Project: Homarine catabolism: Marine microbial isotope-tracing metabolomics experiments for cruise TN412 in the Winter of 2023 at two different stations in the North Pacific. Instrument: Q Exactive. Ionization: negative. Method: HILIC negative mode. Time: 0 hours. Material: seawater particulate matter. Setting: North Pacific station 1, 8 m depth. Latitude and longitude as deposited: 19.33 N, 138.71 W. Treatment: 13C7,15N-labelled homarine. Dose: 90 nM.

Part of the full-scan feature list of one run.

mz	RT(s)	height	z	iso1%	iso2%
311.398	1136	4.4e4	-	-	-
226.073	1138	6.3e4	-	-	-
208.949	1138	4.5e4	-	-	-
150.066	1139	4.3e5	-	-	-
117.020	1139	1.1e5	-	-	-
249.970	1139	6.9e4	-	-	-
141.066	1139	5.5e4	-	-	-
100.003	1139	5.5e4	-	-	-
117.091	1139	5.4e4	-	-	-
215.094	1139	4.9e4	-	-	-
311.897	1139	4.9e4	-	-	-
220.083	1139	4.9e4	-	-	-
193.973	1139	4.4e4	-	-	-
85.003	1142	4.7e4	-	-	-
76.987	1143	3.3e5	-	-	-
99.019	1143	2.0e5	-	-	-
94.040	1143	8.2e4	-	-	-
61.027	1143	5.2e4	-	-	-
119.048	1143	4.6e4	-	-	-
153.030	1144	5.1e4	-	-	-
96.019	1144	4.5e4	-	-	-
83.032	1144	4.4e4	-	-	-
90.970	1145	4.5e5	-	-	-
95.979	1145	5.3e4	-	-	-
61.002	1147	1.6e5	-	-	-
121.059	1147	6.9e4	-	-	-
168.041	1147	5.4e4	-	-	-
139.930	1147	4.5e4	-	-	-
138.931	1148	2.2e5	-	-	-
318.852	1148	8.5e4	-	-	-
300.854	1148	6.9e4	-	-	-
61.027	1148	6.6e4	-	-	-
239.105	1148	5.6e4	-	-	-
260.874	1148	5.3e4	-	-	-
244.084	1148	4.8e4	-	-	-
278.872	1148	4.5e4	-	-	-
158.925	1149	4.8e5	-	-	-
78.958	1149	1.9e5	-	-	-
225.918	1149	7.7e4	-	-	-
196.922	1149	6.1e4	-	-	-
226.917	1150	5.5e4	-	-	-
260.861	1151	1.2e5	-	-	-
217.073	1151	4.9e4	-	-	-
199.062	1152	6.2e4	-	-	-
190.073	1152	2.1e5	-	-	-
167.927	1152	8.0e4	-	-	-
207.088	1152	6.1e4	-	-	-
119.043	1152	5.4e4	-	-	-
155.045	1152	5.2e4	-	-	-
267.100	1152	5.2e4	-	-	-
218.068	1152	4.9e4	-	-	-
137.071	1152	4.6e4	-	-	-
192.077	1153	4.8e4	-	-	-
215.069	1153	4.5e4	-	-	-
117.020	1154	1.0e5	-	-	-
119.048	1155	4.7e4	-	-	-
66.017	1157	6.1e4	-	-	-
99.055	1157	5.0e4	-	-	-
135.030	1158	1.1e5	-	-	-
107.037	1158	8.4e4	-	-	-
187.073	1158	5.2e4	-	-	-
219.088	1159	6.0e4	-	-	-
171.138	1159	5.6e4	-	-	-
131.043	1159	4.5e4	-	-	-
117.928	1160	1.0e5	-	-	-
96.032	1160	5.2e4	-	-	-
237.089	1160	5.1e4	-	-	-
215.094	1160	4.8e4	-	-	-
217.073	1160	4.8e4	-	-	-
61.017	1161	2.5e5	-	-	-
132.039	1162	6.2e4	-	-	-
61.017	1163	1.2e5	-	-	-
96.044	1163	5.2e4	-	-	-
220.938	1163	4.8e4	-	-	-
61.001	1164	4.0e5	-	-	-
310.897	1164	5.4e4	-	-	-
173.977	1164	5.4e4	-	-	-
212.132	1164	4.5e4	-	-	-
61.001	1166	3.3e5	-	-	-
160.070	1166	5.6e4	-	-	-
178.073	1166	5.1e4	-	-	-
125.071	1166	5.0e4	-	-	-
288.958	1167	4.9e4	-	-	-
114.933	1167	4.4e4	-	-	-
256.947	1168	1.1e5	-	-	-
63.999	1168	7.5e4	-	-	-
123.067	1168	4.9e4	-	-	-
61.004	1168	4.7e4	-	-	-
193.973	1169	6.2e4	-	-	-
257.948	1169	4.9e4	-	-	-
94.979	1170	4.8e5	-	-	-
157.011	1170	4.7e4	-	-	-
135.982	1170	4.6e4	-	-	-
83.032	1171	4.9e4	-	-	-
128.034	1171	4.8e4	-	-	-
139.062	1171	4.6e4	-	-	-
103.029	1171	4.4e4	-	-	-
212.017	1172	4.7e4	-	-	-
192.972	1173	1.9e5	-	-	-
311.897	1173	5.2e4	-	-	-
